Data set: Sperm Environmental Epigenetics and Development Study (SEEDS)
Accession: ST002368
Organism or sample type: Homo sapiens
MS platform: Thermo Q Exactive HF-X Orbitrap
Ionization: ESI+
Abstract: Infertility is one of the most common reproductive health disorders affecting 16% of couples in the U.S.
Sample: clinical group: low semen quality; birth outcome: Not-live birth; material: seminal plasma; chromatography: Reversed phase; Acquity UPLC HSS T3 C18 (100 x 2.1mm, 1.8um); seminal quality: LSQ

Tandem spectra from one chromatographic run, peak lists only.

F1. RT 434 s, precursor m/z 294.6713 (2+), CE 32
60.0448 8
84.0443 11
86.0964 100
87.1003 3
101.0710 26
105.0660 19
132.1019 29
181.0609 6
199.0723 4
206.6143 4
216.0977 29
233.1257 4
236.8778 3
250.8950 3
276.1468 3
327.1307 4
344.1568 21
457.2415 4

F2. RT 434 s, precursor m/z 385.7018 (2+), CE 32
56.0498 32
74.0602 90
81.0702 31
84.0445 58
84.0806 60
86.0970 32
110.0714 100
136.0762 69
156.0768 84
215.8380 28
315.1948 65
357.9301 30
367.6901 72
368.1931 51
376.6981 81
399.5589 31
488.2815 41
739.2134 35

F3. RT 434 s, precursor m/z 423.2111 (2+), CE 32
70.0657 6
72.0809 9
84.0448 8
84.0813 6
86.0963 26
110.0716 54
119.0493 6
136.0758 100
147.0464 5
156.0768 48
201.1244 6
233.0942 9
251.1040 12
279.0975 10
414.2073 6
454.2431 6
567.3242 9
682.3625 8

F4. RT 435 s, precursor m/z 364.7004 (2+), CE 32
84.0445 74
86.0964 42
101.0707 22
107.0727 15
108.0808 45
109.0886 34
122.0966 100
129.0663 12
132.1023 26
148.1116 10
169.1330 12
197.1286 39
234.1487 19
243.1317 14
254.1508 18
323.1716 10
341.1817 15
346.2394 36

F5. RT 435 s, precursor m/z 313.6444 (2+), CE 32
86.0966 82
91.0544 19
149.0228 9
177.5578 6
242.0980 6
257.1044 6
278.0452 9
281.0514 16
295.1696 6
298.6388 40
299.0628 65
299.1396 10
300.0620 17
313.6444 100
352.0936 11
382.1003 9
483.1880 10
513.2051 15

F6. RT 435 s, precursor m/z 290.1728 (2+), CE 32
110.0710 18
201.1128 8
216.0337 6
218.8695 8
221.1638 17
226.1590 15
226.6504 7
235.1632 36
235.6655 9
244.1671 40
244.6687 13
258.1648 56
258.6656 10
262.0402 6
267.1705 100
267.6728 31
281.1684 15
290.1710 83

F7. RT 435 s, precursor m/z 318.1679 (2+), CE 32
84.0445 11
91.0544 5
95.0603 5
110.0714 44
130.0497 12
136.0760 42
156.0770 100
157.0794 5
178.0976 11
235.6354 5
267.1097 5
279.1746 5
297.1848 19
309.1660 6
315.1960 27
333.2063 11
426.2744 15
454.2680 7

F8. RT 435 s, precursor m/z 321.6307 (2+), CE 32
60.0445 8
84.0808 7
86.0964 100
132.1014 26
185.5458 12
245.1849 7
258.0146 7
270.0154 9
275.6849 13
280.6790 7
289.6805 11
290.1817 8
298.6850 14
302.7800 6
340.0713 9
370.0807 29
398.0753 23
511.1656 8

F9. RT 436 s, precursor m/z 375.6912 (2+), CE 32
84.0447 65
86.0967 100
87.0555 20
88.0393 19
110.0715 64
112.1120 20
136.0405 17
169.1338 19
302.7836 14
319.1493 28
366.6928 17
367.1814 21
369.5440 15
375.6929 70
442.7673 19
456.2426 15
554.2503 18
637.2889 22

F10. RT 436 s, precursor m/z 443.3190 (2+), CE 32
70.0655 5
72.0807 5
84.0443 5
84.0808 25
98.0966 9
110.0715 15
112.1122 43
129.1380 7
258.2014 5
315.1933 5
379.2491 5
416.8030 7
425.3087 12
425.8041 15
426.3068 6
434.3149 58
434.8170 28
443.3250 100

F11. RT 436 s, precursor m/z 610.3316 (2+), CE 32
86.0965 53
101.0712 29
110.0716 98
120.0811 19
129.1026 27
136.0750 19
201.1238 21
238.0798 20
239.1512 17
256.0897 12
338.1455 21
354.1367 19
366.1390 18
384.1479 86
451.2253 26
488.2452 24
497.2331 100
544.7841 12

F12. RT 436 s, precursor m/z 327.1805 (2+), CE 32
81.0703 12
98.9842 13
110.0715 12
119.0496 10
136.0758 100
137.0457 44
137.0800 13
285.6574 46
286.1610 17
294.6659 19
295.1735 11
304.1790 15
308.6631 37
309.1712 14
317.6685 19
318.1752 18
426.2740 27
454.2692 15

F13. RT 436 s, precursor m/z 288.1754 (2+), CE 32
67.0541 9
81.0697 13
84.0809 100
85.0646 7
85.0843 6
129.1018 13
148.5658 11
157.0792 11
209.0921 9
258.1497 6
270.6585 6
272.6193 11
279.1696 41
279.6680 22
288.1717 87
314.2153 9
429.2431 9
447.2497 12

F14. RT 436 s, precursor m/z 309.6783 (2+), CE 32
84.0445 25
85.0286 8
110.0715 41
130.0500 52
136.0761 12
147.0777 9
156.0767 28
204.6360 31
205.1369 7
227.6378 11
246.1546 16
255.1609 7
263.6738 8
269.1568 11
286.6759 56
287.1768 20
309.6785 100
334.2367 21

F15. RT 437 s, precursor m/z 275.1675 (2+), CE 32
110.0714 19
191.6462 4
206.1595 15
206.6606 5
214.1581 5
220.1568 40
220.6581 9
229.1628 40
229.6636 9
234.1547 3
243.1594 17
243.6600 3
252.1652 100
252.6667 26
266.1609 6
266.6640 3
275.1682 64
330.2438 4

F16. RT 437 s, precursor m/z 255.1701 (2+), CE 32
70.0658 13
166.1282 10
167.1199 11
168.1270 19
188.1245 11
194.5616 13
215.1652 42
215.6687 12
223.0636 10
224.1706 15
225.0438 12
228.1554 19
237.1595 100
237.6621 22
240.9388 10
241.0392 20
245.6588 11
246.1648 31

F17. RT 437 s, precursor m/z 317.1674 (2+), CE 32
91.0548 7
107.0490 4
110.0718 7
119.0493 10
136.0759 100
137.0793 6
165.0551 8
182.0822 7
252.1181 4
299.2043 4
308.1620 42
308.6670 16
406.2454 8
424.2611 15
425.2584 4
434.2431 22
435.2496 4
452.2542 8

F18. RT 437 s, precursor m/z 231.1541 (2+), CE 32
55.0548 17
72.0811 17
84.0813 26
84.9605 20
164.1096 18
171.0115 19
183.9132 21
188.9247 16
199.0246 28
199.1471 100
199.6477 16
200.1541 27
203.0177 23
208.1498 17
213.1411 24
217.0323 47
222.1506 59
302.7737 20

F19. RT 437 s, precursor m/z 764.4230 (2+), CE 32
110.0715 100
120.0811 19
129.1024 55
130.0501 19
136.0758 23
147.0766 29
185.1651 43
213.1596 24
226.1191 20
243.1436 23
403.2297 23
517.2740 37
616.3409 35
715.4057 21
743.8884 19
755.9002 18
764.4175 19
912.4998 18

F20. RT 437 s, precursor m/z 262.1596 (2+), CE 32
84.0811 83
87.0561 28
116.0704 65
120.0811 100
209.6387 69
220.6693 31
223.6406 27
232.6429 52
248.5909 31
419.7026 28

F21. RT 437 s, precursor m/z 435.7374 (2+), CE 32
70.0654 23
72.0809 100
88.0390 14
113.0711 26
114.0548 14
152.0714 12
195.1144 15
201.1233 13
212.1395 87
240.1344 37
251.1387 18
287.1352 15
403.2300 40
405.7039 17
418.2606 15
532.2718 37
631.3412 71
632.3497 16

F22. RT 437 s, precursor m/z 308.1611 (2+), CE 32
107.0484 12
110.0711 37
131.7283 13
136.0762 100
179.3440 13
182.0809 12
218.6578 15
218.8718 13
227.1626 28
236.1731 23
276.1548 24
285.1574 38
299.6646 15
302.7798 14
308.1628 67
312.6187 12
406.2502 20
434.2403 29

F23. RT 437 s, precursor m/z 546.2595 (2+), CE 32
84.0444 14
84.0811 11
86.0966 20
87.0553 9
110.0715 32
120.0813 100
129.1026 11
249.1248 12
267.1341 28
399.1990 36
399.7010 11
460.2830 16
501.2062 9
537.2620 10
615.2521 30
797.3888 9
825.3880 28
826.3913 9

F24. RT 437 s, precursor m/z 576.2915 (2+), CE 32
84.0446 12
84.0809 10
86.0965 18
101.0709 6
102.0540 4
110.0716 51
120.0814 10
129.1025 11
130.0490 5
136.0742 8
156.0772 12
187.1435 10
512.2675 6
530.2858 7
531.3392 6
532.3004 12
558.2837 12
576.2995 100

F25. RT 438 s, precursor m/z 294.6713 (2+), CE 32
84.0440 68
84.0807 56
86.0966 45
190.8729 56
208.8843 76
218.8669 44
226.8937 36
236.8784 100
248.9007 37
250.8930 87
254.6627 38
254.8858 40
258.1360 35
263.6691 50
271.1700 38
276.1466 59
279.9191 39
286.1806 63

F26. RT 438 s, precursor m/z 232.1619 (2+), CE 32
55.0544 36
84.0809 63
85.0284 72
114.0555 35
119.0497 40
143.0714 57
151.1175 35
165.1141 96
183.9114 92
188.1181 56
200.1530 87
200.6548 39
201.0442 35
214.0875 40
215.1786 35
217.9533 47
223.1575 34
224.1825 100

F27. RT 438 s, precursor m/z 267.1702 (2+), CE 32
69.0704 5
70.0654 6
81.0699 10
99.0811 6
110.0711 4
112.0869 4
114.1033 10
120.0811 100
145.0872 4
180.1269 11
202.1225 4
227.1652 11
236.1689 18
236.6717 7
249.1613 48
249.6620 14
258.1645 30
258.6661 11

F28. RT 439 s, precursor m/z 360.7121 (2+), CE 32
56.0497 17
74.0602 84
84.0446 46
86.0961 54
110.0711 70
156.0768 100
187.1445 40
295.1640 22
315.1943 34
333.2040 22
337.7083 19
342.7037 100
343.2017 38
351.7069 43
352.2073 25
360.7082 17
488.2774 33
601.3637 26

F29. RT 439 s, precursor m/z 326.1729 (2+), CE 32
81.0699 36
84.0812 30
99.0810 34
110.0716 49
119.0495 23
123.0447 36
136.0756 100
137.0466 80
147.0456 28
156.0769 63
165.0553 21
284.6524 41
307.6491 27
308.1653 67
308.6623 29
317.1643 29
317.6653 22
319.1407 33

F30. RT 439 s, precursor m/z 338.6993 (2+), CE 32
110.0715 25
255.1783 39
255.6751 15
264.1825 18
278.1808 39
278.6804 10
287.1858 84
287.6873 22
293.1859 10
301.1830 18
310.1885 100
310.6895 34
315.6951 24
321.1841 11
329.6940 20
330.1909 10
338.6991 81
464.2950 10
